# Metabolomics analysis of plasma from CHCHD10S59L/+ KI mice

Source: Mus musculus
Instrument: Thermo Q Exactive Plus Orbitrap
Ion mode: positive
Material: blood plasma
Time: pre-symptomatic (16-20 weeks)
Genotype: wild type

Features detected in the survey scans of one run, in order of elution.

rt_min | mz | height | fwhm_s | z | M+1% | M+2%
9.48 | 112.076 | 6.1e5 | 24 | 1 | 8 | -
9.48 | 195.123 | 2.8e5 | 41 | - | - | -
9.48 | 480.346 | 1.1e6 | 3 | 1 | 24 | -
9.48 | 86.061 | 5.9e5 | 11 | - | - | -
9.49 | 720.447 | 2.0e6 | 3 | 1 | 43 | 13
9.49 | 145.050 | 1.3e6 | 1 | - | - | -
9.49 | 290.127 | 9.9e5 | 10 | 2 | 34 | -
9.49 | 144.982 | 1.1e6 | 15 | - | - | -
9.49 | 74.097 | 7.5e5 | 2 | - | - | -
9.50 | 122.097 | 1.7e6 | 88 | - | - | -
9.50 | 596.394 | 7.8e5 | 5 | 1 | 30 | 9
9.50 | 158.154 | 3.8e5 | 43 | - | - | -
9.50 | 130.159 | 2.6e5 | 48 | - | - | -
9.50 | 61.041 | 4.9e5 | 8 | - | - | -
9.51 | 145.050 | 1.8e6 | 3 | 1 | 9 | -
9.51 | 144.102 | 1.1e6 | 4 | - | - | -
9.51 | 60.082 | 2.7e5 | 1 | - | - | -
9.51 | 100.112 | 2.5e5 | 3 | - | - | -
9.51 | 72.082 | 6.0e5 | 7 | - | - | -
9.51 | 59.074 | 5.0e5 | 3 | - | - | -
9.52 | 88.076 | 1.6e6 | 2 | - | - | -
9.52 | 58.066 | 9.5e5 | 4 | - | - | -
9.52 | 171.149 | 5.9e5 | 21 | - | - | -
9.52 | 131.090 | 5.5e5 | 11 | - | - | -
9.52 | 83.061 | 1.1e6 | 11 | - | - | -
9.52 | 74.097 | 8.0e5 | 2 | - | - | -
9.52 | 346.010 | 3.0e5 | 11 | - | - | -
9.52 | 215.085 | 2.7e5 | 2 | - | - | -
9.53 | 151.116 | 4.3e5 | 6 | - | - | -
9.54 | 303.884 | 7.2e5 | 2 | - | - | -
9.54 | 359.912 | 3.9e5 | 3 | - | - | -
9.54 | 311.234 | 3.1e5 | 2 | - | - | -
9.54 | 280.264 | 3.0e5 | 3 | - | - | -
9.54 | 158.962 | 3.0e5 | 5 | - | - | -
9.54 | 176.129 | 2.8e5 | 4 | - | - | -
9.54 | 199.988 | 2.6e5 | 3 | - | - | -
9.54 | 676.384 | 2.5e5 | 3 | 1 | 47 | -
9.54 | 619.258 | 2.5e5 | 4 | 1 | 46 | -
9.54 | 182.962 | 2.4e5 | 9 | - | - | -
9.54 | 133.061 | 8.4e5 | 5 | - | - | -
9.54 | 497.160 | 5.2e5 | 7 | - | - | -
9.54 | 638.404 | 3.0e5 | 5 | 1 | 36 | -
9.55 | 203.114 | 7.1e5 | 4 | - | - | -
9.55 | 74.097 | 6.4e5 | 4 | - | - | -
9.55 | 542.323 | 5.7e5 | 3 | 1 | 34 | -
9.55 | 102.092 | 4.0e5 | 5 | - | - | -
9.55 | 486.824 | 3.0e5 | 39 | - | - | -
9.55 | 734.462 | 2.8e5 | 3 | - | - | -
9.55 | 104.108 | 1.1e6 | 10 | - | - | -
9.55 | 558.297 | 1.0e6 | 3 | 1 | 24 | -
9.56 | 508.341 | 4.0e5 | 3 | - | - | -
9.57 | 382.928 | 3.6e5 | 2 | - | - | -
9.57 | 326.253 | 2.5e5 | 1 | - | - | -
9.57 | 523.856 | 3.5e5 | 2 | 1 | 33 | -
9.58 | 296.259 | 5.6e5 | 5 | 1 | 21 | -
9.59 | 606.297 | 3.7e5 | 3 | 1 | 35 | -
9.59 | 648.353 | 2.5e5 | 4 | - | - | -
9.59 | 478.329 | 9.3e5 | 2 | 1 | 29 | -
9.59 | 496.631 | 3.7e5 | 3 | 1 | 30 | -
9.59 | 708.410 | 2.5e5 | 13 | - | - | -
9.59 | 125.000 | 1.0e6 | 3 | - | - | -
9.59 | 98.985 | 9.5e5 | 4 | - | - | -
9.59 | 83.061 | 8.9e5 | 3 | - | - | -
9.59 | 112.076 | 5.6e5 | 4 | - | - | -
9.59 | 566.456 | 4.5e5 | 3 | 1 | 30 | -
9.59 | 694.431 | 3.8e5 | 4 | - | - | -
9.59 | 522.797 | 2.7e5 | 2 | - | - | -
9.60 | 90.056 | 9.1e5 | 1 | - | - | -
9.60 | 595.257 | 7.2e5 | 3 | - | - | -
9.60 | 652.384 | 6.9e5 | 3 | - | - | -
9.60 | 596.264 | 5.1e5 | 3 | 1 | 32 | 27
9.60 | 523.300 | 4.2e5 | 2 | - | - | -
9.60 | 561.402 | 3.1e5 | 3 | 1 | 44 | -
9.60 | 217.130 | 2.6e5 | 3 | - | - | -
9.60 | 608.357 | 3.8e5 | 5 | 1 | 33 | -
9.60 | 73.029 | 2.6e5 | 95 | - | - | -
9.61 | 114.067 | 8.3e5 | 2 | - | - | -
9.61 | 231.062 | 6.4e5 | 3 | - | - | -
9.61 | 699.412 | 3.4e5 | 2 | 1 | 52 | -
9.62 | 624.389 | 1.0e6 | 5 | 1 | 34 | -
9.62 | 74.097 | 6.6e5 | 4 | - | - | -
9.62 | 232.002 | 2.9e5 | 4 | - | - | -
9.63 | 122.097 | 1.5e6 | 2 | - | - | -
9.63 | 104.108 | 1.3e6 | 1 | - | - | -
9.63 | 133.074 | 1.8e6 | 3 | - | - | -
9.63 | 114.067 | 1.6e6 | 1 | 1 | 5 | -
9.63 | 170.033 | 6.7e5 | 3 | - | - | -
9.63 | 154.059 | 4.3e5 | 3 | - | - | -
9.63 | 136.048 | 3.6e5 | 5 | - | - | -
9.64 | 610.409 | 1.1e6 | 3 | 1 | 32 | -
9.64 | 733.479 | 3.1e5 | 3 | 1 | 49 | -
9.65 | 114.067 | 1.7e6 | 2 | - | - | -
9.65 | 566.323 | 2.9e5 | 2 | - | - | -
9.65 | 548.373 | 1.6e6 | 3 | 1 | 38 | -
9.65 | 675.411 | 1.6e6 | 3 | 1 | 30 | -
9.65 | 536.373 | 7.9e5 | 5 | 1 | 53 | -
9.65 | 582.298 | 4.3e5 | 3 | - | - | -
9.65 | 181.989 | 3.3e5 | 4 | - | - | -
9.66 | 617.370 | 2.5e5 | 2 | - | - | -
9.66 | 524.062 | 6.4e5 | 3 | 1 | 32 | -
